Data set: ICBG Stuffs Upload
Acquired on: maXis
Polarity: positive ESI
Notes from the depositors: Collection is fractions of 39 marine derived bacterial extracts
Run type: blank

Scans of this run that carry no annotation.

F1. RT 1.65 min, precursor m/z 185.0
strong (>30%): 125.0 134.0 143.0
medium (5-30%): 89.0 97.1 98.0 99.0 107.0 116.0 116.5 116.9 121.0 136.9 145.9 153.0 154.5 155.0 157.0

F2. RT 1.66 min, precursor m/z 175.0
strong (>30%): 107.3 108.0 120.9 122.9 125.0 134.0 139.0 157.0 158.0 175.0
medium (5-30%): 96.0 107.0 108.8 121.0 125.0 125.5 126.1 135.0

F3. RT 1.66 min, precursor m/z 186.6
strong (>30%): 53.8 77.1 98.0 104.5 107.0 108.0 112.5 116.0 125.0 134.0 134.9 135.0 143.0 160.9 173.0
medium (5-30%): 117.6 135.0 169.0

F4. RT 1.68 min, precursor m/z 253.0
strong (>30%): 180.9 198.9 199.9 200.9 208.9 216.9 234.9 253.0
medium (5-30%): 131.5 157.0 169.8 173.0 193.0 217.9 218.9 230.9 235.9 236.9

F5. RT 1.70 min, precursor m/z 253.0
strong (>30%): 180.9 198.9 216.9 235.0 237.0
medium (5-30%): 61.0 96.9 107.0 124.8 142.0 144.7 164.9 184.4 199.9 208.9 210.0 236.0 253.0

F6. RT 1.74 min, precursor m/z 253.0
strong (>30%): 180.9 198.9 216.9 234.9 236.9 253.0
medium (5-30%): 47.9 79.1 90.7 164.4 176.9 203.9 209.9 212.9 217.9 218.0 221.9 229.9

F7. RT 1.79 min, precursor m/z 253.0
strong (>30%): 198.9 216.9 235.0 253.0
medium (5-30%): 51.2 75.5 131.1 134.9 180.9 194.9 200.0 201.4 202.0 203.9 208.9 229.9 234.6 236.9

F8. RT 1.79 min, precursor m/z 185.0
strong (>30%): 116.0 116.5 116.9 117.0 125.0 134.0 134.5 139.0 143.0
medium (5-30%): 89.0 92.8 107.0 110.5 132.2 141.0 144.0 167.0 175.0

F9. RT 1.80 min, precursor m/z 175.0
strong (>30%): 116.9 139.0 157.0 159.0 175.0
medium (5-30%): 89.0 99.0 121.0 122.9 131.5 134.0 135.0 139.0 140.0 141.0 143.0 152.0 153.0

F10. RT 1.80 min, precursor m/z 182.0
strong (>30%): 89.0 98.0 101.9 102.2 116.0 121.0 125.0 126.0 134.0 134.9 136.9 139.0 143.0 164.0 169.9 173.0
medium (5-30%): 127.9 132.4

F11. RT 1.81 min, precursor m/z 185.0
strong (>30%): 73.3 89.0 98.0 107.0 116.0 116.9 118.5 125.0 125.5 134.0 134.5 135.0 143.0 152.1 157.0 173.0 175.0
medium (5-30%): 171.0

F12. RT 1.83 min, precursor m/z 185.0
strong (>30%): 98.0 107.0 116.0 134.0
medium (5-30%): 89.0 90.0 91.0 99.0 125.0 126.5 143.0 154.0 155.0 156.1 160.5 164.0 173.0 175.0

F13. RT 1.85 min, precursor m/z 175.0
strong (>30%): 49.3 49.4 53.6 84.6 86.2 97.5 116.0 122.9 134.0 138.9 139.0 140.9 141.0 154.9 157.0 158.0 159.0 175.0

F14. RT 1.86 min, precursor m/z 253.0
strong (>30%): 139.0 198.9 216.9 234.9
medium (5-30%): 57.6 63.2 122.7 142.1 156.9 157.0 181.9 182.9 183.9 200.9 218.9 235.9 237.0 253.0

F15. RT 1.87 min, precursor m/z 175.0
strong (>30%): 139.0 141.0 157.0 175.0
medium (5-30%): 107.0 108.0 108.2 110.3 110.5 112.2 112.3 121.0 123.0 129.1 134.0 134.9 169.0 172.0

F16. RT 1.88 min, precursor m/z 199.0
strong (>30%): 122.9 134.9 139.0 141.0 157.0 159.0 175.0
medium (5-30%): 60.5 62.1 62.7 77.4 96.5 116.0 120.9 121.8 122.0 152.9 177.0

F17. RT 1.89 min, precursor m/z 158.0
strong (>30%): 98.0 107.0 116.0 125.0 134.0 143.0
medium (5-30%): 57.7 89.0 98.0 116.5 116.9 117.0 122.7 134.9 135.0 140.1 143.5 153.0

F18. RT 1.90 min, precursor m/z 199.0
strong (>30%): 139.0 157.0 159.0 175.0 177.0
medium (5-30%): 45.3 67.8 89.8 116.9 121.0 122.9 123.9 140.0 141.0 149.8 153.9 158.0 176.0

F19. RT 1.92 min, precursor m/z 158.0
strong (>30%): 49.4 78.6 89.5 116.0 116.9 125.0 134.0 134.9 153.0
medium (5-30%): 98.0 107.0 120.9 126.5 135.0 143.0 145.0 153.0 155.0

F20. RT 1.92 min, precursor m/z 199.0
strong (>30%): 139.0 140.0 141.0 157.0 159.0 177.0
medium (5-30%): 108.0 117.0 121.0 122.0 122.5 134.9 144.0 149.5 151.0 153.0 154.8 158.0

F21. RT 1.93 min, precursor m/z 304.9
strong (>30%): 171.9 174.1 189.8 210.9 220.9 221.1 223.9 226.9 227.9 231.9 234.9 238.4 245.9 257.9 263.9 264.9 290.9 290.9

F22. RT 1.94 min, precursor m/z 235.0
strong (>30%): 92.6 131.0 156.0 168.9 171.0 180.9 185.4 186.9 190.9 194.0 198.9 199.9 200.9 208.9 210.9 216.9 233.0 235.0

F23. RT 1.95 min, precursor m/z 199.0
strong (>30%): 70.1 75.6 121.0 122.9 138.9 141.0 157.0 158.0 175.0 176.0 178.0 194.9 195.0
medium (5-30%): 76.7 142.0 160.0 167.5 171.0

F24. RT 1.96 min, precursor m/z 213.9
strong (>30%): 98.0 116.0 117.0 125.0 125.5 134.0 134.9 135.0 139.0 143.0 157.0 193.9
medium (5-30%): 107.5 140.9 143.5 168.9 173.0 197.0

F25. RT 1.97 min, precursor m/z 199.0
strong (>30%): 122.9 139.0 141.0 157.0 175.0
medium (5-30%): 50.4 51.5 57.8 79.0 87.9 118.9 140.0 141.1 147.0 152.9 159.0 177.0 195.0

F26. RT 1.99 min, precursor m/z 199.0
strong (>30%): 122.9 139.0 141.0 157.0 159.0 175.0
medium (5-30%): 53.9 65.3 71.4 116.9 120.9 134.9 136.0 137.0 141.5 160.9 176.0 177.0

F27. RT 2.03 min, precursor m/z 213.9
strong (>30%): 116.0 134.0 143.0
medium (5-30%): 49.5 89.0 97.0 107.0 125.0 135.0 143.5 149.0 153.0 162.0 162.9 165.0 166.0 194.0 203.0

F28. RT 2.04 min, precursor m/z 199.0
strong (>30%): 139.0 141.0 157.0 159.0 175.0 177.0
medium (5-30%): 49.4 94.4 103.9 107.0 125.7 127.3 129.0 134.9 157.4 158.0 176.0 179.0

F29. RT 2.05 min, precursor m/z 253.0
strong (>30%): 198.9 208.9 216.9 235.0
medium (5-30%): 48.7 72.4 139.0 164.1 177.0 180.9 180.9 183.9 199.0 201.9 209.9 217.9 228.9 253.0

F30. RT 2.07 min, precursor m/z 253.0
strong (>30%): 198.9 234.9
medium (5-30%): 58.5 98.9 118.9 132.9 150.1 166.8 175.0 180.9 199.9 208.9 212.9 213.0 216.9 236.0 236.9 253.0

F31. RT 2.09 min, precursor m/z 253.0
strong (>30%): 180.9 198.9 199.9 216.9 218.9 235.0 235.9 253.0
medium (5-30%): 65.5 98.9 100.9 168.9 176.9 188.3 200.9 218.9 225.4 233.4

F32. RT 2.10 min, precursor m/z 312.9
strong (>30%): 158.9 167.0 185.9 229.3 230.9 260.9 276.9 283.9 294.9 296.9 312.9
medium (5-30%): 117.1 153.1 220.7 232.9 240.2 264.9 291.4

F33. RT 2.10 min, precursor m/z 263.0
strong (>30%): 121.0 134.0 166.0 178.3 183.0 216.9 229.9 234.9 235.0 236.0 244.9 246.9
medium (5-30%): 121.0 198.9 200.9 201.6 218.9 226.9

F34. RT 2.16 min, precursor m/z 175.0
strong (>30%): 98.0 104.9 118.9 127.9 136.0 138.9 141.0 157.0 159.0 175.0
medium (5-30%): 56.8 78.8 103.1 114.0 123.0 123.4 152.0 169.0

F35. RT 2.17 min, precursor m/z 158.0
strong (>30%): 47.8 57.2 77.3 89.0 98.0 107.0 107.0 112.0 116.0 116.9 120.9 126.0 134.0 134.0 134.5 135.5 139.0 143.0

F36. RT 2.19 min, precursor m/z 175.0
strong (>30%): 123.0 134.5 156.7 157.0 175.0
medium (5-30%): 61.0 81.7 98.0 116.0 125.0 129.6 134.0 136.9 139.0 139.9 140.0 141.0 164.5

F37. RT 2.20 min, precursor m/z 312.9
strong (>30%): 235.5 258.9 276.9 278.9 294.9 296.9 312.9
medium (5-30%): 69.0 170.2 177.9 200.9 206.9 248.4 260.8 269.7 271.4 286.9 300.4

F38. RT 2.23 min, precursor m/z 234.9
strong (>30%): 55.3 134.9 143.5 157.9 168.9 180.0 180.9 184.0 184.9 194.9 198.9 200.9 200.9 208.9 209.9 216.9 219.0 234.9

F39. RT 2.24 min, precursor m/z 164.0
strong (>30%): 107.0 125.0 126.0 134.0 135.5 137.0
medium (5-30%): 46.6 50.1 89.0 116.0 116.9 125.5 134.5 135.0 136.0 140.0 153.0 154.9

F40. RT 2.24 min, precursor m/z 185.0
strong (>30%): 89.0 98.0 107.0 116.0 125.0 126.0 134.0 143.0
medium (5-30%): 108.0 109.8 119.0 127.9 134.5 134.9 155.0 164.5 173.0 176.9

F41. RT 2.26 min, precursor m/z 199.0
strong (>30%): 92.7 121.0 122.9 139.0 157.0 175.0 177.0
medium (5-30%): 55.2 61.4 80.4 96.6 98.1 121.9 124.0 141.0 147.1 159.0 195.0

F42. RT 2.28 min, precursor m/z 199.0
strong (>30%): 107.0 121.0 121.0 122.9 134.9 139.0 141.0 157.0 159.0 169.0 175.0 177.0 194.9
medium (5-30%): 49.7 62.7 70.9 94.4 156.6

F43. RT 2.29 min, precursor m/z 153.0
strong (>30%): 116.9 120.5 124.0 134.9 153.0
medium (5-30%): 153.1 153.3

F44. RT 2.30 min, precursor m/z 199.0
strong (>30%): 139.0 177.0
medium (5-30%): 77.9 109.1 119.0 120.9 122.9 126.0 130.0 133.5 134.9 135.9 148.9 157.0 158.0 168.9 175.0 194.9

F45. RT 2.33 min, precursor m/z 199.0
strong (>30%): 121.0 123.0 139.0 140.0 141.0 157.0 159.0 175.0
medium (5-30%): 84.9 116.9 117.0 132.0 134.9 158.0 178.0 178.9 193.0 196.1

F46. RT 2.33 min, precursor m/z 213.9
strong (>30%): 49.2 62.6 98.0 105.0 107.0 116.9 121.1 125.0 125.5 126.0 134.0 134.0 137.0 140.0 143.0 146.5 174.5 188.4

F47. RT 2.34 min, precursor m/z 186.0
strong (>30%): 98.0 107.0 116.0 134.0 135.0 137.0
medium (5-30%): 62.3 75.2 89.0 90.0 98.5 116.5 126.0 134.9 136.0 143.0 145.9 166.0

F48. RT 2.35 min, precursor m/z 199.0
strong (>30%): 121.0 122.9 138.9 140.0 141.0 157.0 159.0 175.0
medium (5-30%): 92.7 104.9 107.0 129.3 149.1 152.9 162.0 176.0 177.0 192.4

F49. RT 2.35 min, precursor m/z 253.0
strong (>30%): 198.9 199.9 216.9 234.9 253.0
medium (5-30%): 55.7 75.7 135.0 158.9 164.6 178.7 180.4 180.9 187.1 200.9 218.9 235.0 237.9

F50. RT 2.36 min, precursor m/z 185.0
strong (>30%): 98.0 116.0 125.0 134.0
medium (5-30%): 77.1 89.0 89.9 105.0 107.0 116.9 127.9 128.4 134.5 134.9 139.0 143.0 165.0 171.0

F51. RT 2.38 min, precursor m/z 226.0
strong (>30%): 117.9 121.0 132.9 134.9 139.0 139.0 156.9 157.0 164.0 171.0 175.0 185.0 185.9 189.0 194.9 196.9 201.5 214.9

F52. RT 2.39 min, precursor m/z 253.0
strong (>30%): 198.9 234.9
medium (5-30%): 134.9 136.9 139.0 157.0 180.9 185.9 186.9 206.9 208.9 213.5 216.9 217.9 224.9 230.9 236.9 238.9

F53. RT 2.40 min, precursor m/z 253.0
strong (>30%): 198.9 216.9 217.9 235.0 250.9
medium (5-30%): 54.8 65.6 127.1 149.7 157.4 178.9 180.9 183.9 199.9 200.9 208.9 230.0 240.9

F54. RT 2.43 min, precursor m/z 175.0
strong (>30%): 48.5 52.4 107.0 116.9 121.0 121.4 134.0 139.0 142.6 157.0 162.0 175.0
medium (5-30%): 45.8 88.9 140.0 140.9 150.0 159.0

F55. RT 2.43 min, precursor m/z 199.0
strong (>30%): 108.0 116.3 119.8 120.9 123.0 138.9 141.0 157.0 175.0 177.0 178.9 180.9
medium (5-30%): 95.3 134.9 138.7 149.0 159.0 177.0

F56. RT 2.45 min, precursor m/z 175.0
strong (>30%): 73.5 116.0 121.0 135.0 139.0 149.0 157.0 175.0
medium (5-30%): 63.3 119.0 123.0 125.0 138.7 139.9 155.0 159.0 167.0 167.6

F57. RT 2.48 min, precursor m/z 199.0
strong (>30%): 116.9 121.0 138.9 141.0 157.0 159.0 175.0 177.0 195.0
medium (5-30%): 45.4 77.1 85.3 91.7 115.0 142.0 152.9 158.0 170.9

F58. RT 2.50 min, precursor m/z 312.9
strong (>30%): 166.9 258.9 259.9 294.9
medium (5-30%): 86.1 175.4 192.9 206.9 244.9 248.4 251.9 260.9 261.4 268.4 269.9 276.9 283.0 312.9

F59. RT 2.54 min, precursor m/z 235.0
strong (>30%): 122.9 135.0 143.9 153.0 157.0 165.9 178.9 186.9 198.9 209.9 216.9 218.9 231.9 235.0
medium (5-30%): 52.4 107.0 116.5 201.0

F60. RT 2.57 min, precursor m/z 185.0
strong (>30%): 107.0 116.0 134.0 143.0
medium (5-30%): 89.0 98.0 103.5 105.0 114.0 125.0 134.9 136.9 157.0 160.9 164.0 171.0 173.0 177.0

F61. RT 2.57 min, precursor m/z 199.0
strong (>30%): 121.0 139.0 157.0 159.0 175.0
medium (5-30%): 46.7 52.2 70.5 86.9 114.9 134.9 135.9 141.0 142.2 150.4 153.0 177.0 186.9

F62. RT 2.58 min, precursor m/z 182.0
strong (>30%): 89.0 92.7 98.0 107.0 110.0 112.1 114.0 116.0 116.9 117.0 125.0 127.9 134.0 139.0 141.0 143.0 153.0 175.0

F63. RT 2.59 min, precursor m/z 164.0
strong (>30%): 48.6 98.0 107.0 125.0 134.0 136.5 143.0
medium (5-30%): 81.1 83.4 98.5 107.1 116.0 116.0 124.1 135.5 143.5 144.0 155.0

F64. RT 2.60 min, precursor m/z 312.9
strong (>30%): 230.9 276.9 278.9 294.9
medium (5-30%): 177.3 187.9 214.9 217.9 224.9 236.4 240.9 256.9 258.9 261.9 269.9 277.9 291.4 296.9

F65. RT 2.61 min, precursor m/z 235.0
strong (>30%): 139.0 180.9 192.4 198.9 203.0 216.9 235.0
medium (5-30%): 72.2 121.0 125.0 153.0 155.0 168.9 183.9 195.9 205.0 215.1 218.9

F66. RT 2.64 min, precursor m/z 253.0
strong (>30%): 180.9 194.9 198.9 216.9 217.9 234.9 236.9 253.0
medium (5-30%): 77.5 122.7 157.4 181.9 182.9 198.9 208.9 212.9 218.9 251.0

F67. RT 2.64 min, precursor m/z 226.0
strong (>30%): 121.0 157.0 175.0
medium (5-30%): 63.7 105.0 117.0 123.0 141.0 151.9 157.7 161.9 166.5 167.0 169.0 185.0 205.9 212.9

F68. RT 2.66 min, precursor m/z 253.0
strong (>30%): 198.9 216.9 234.9 253.0
medium (5-30%): 72.5 121.0 165.0 167.9 180.9 186.9 195.8 199.9 203.9 208.9 212.9 218.9 232.9 236.0

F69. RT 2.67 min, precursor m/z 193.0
strong (>30%): 107.0 116.9 134.9 154.9 171.0 173.0 175.0 176.9
medium (5-30%): 99.2 142.0 168.9 169.0 173.3

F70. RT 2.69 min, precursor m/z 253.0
strong (>30%): 198.9 200.9 216.9 234.9 236.9 253.0
medium (5-30%): 69.4 105.3 133.9 136.4 175.0 182.9 195.7 199.9 215.0 217.4 237.9 248.9

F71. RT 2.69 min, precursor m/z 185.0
strong (>30%): 98.0 125.0 134.0 143.0 173.0
medium (5-30%): 60.8 83.7 100.9 107.0 116.0 116.9 117.0 122.4 125.5 144.0 145.5 153.0 155.0

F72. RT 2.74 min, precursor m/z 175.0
strong (>30%): 139.0 157.0 175.0
medium (5-30%): 47.3 53.7 87.4 122.9 134.0 136.9 141.0 158.0 159.0 160.9 162.0 164.0 165.0 165.3 171.0

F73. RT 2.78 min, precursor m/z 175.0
strong (>30%): 139.0 157.0 175.0
medium (5-30%): 62.4 70.0 82.9 96.9 98.0 98.9 107.0 116.0 121.9 125.0 128.2 134.0 143.0 158.0 166.9

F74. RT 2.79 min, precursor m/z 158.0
strong (>30%): 69.0 89.5 98.0 98.5 107.0 120.9 127.0 130.9 134.0 134.5 135.0 138.9 143.0 143.5
medium (5-30%): 89.9 107.0 116.0 135.9
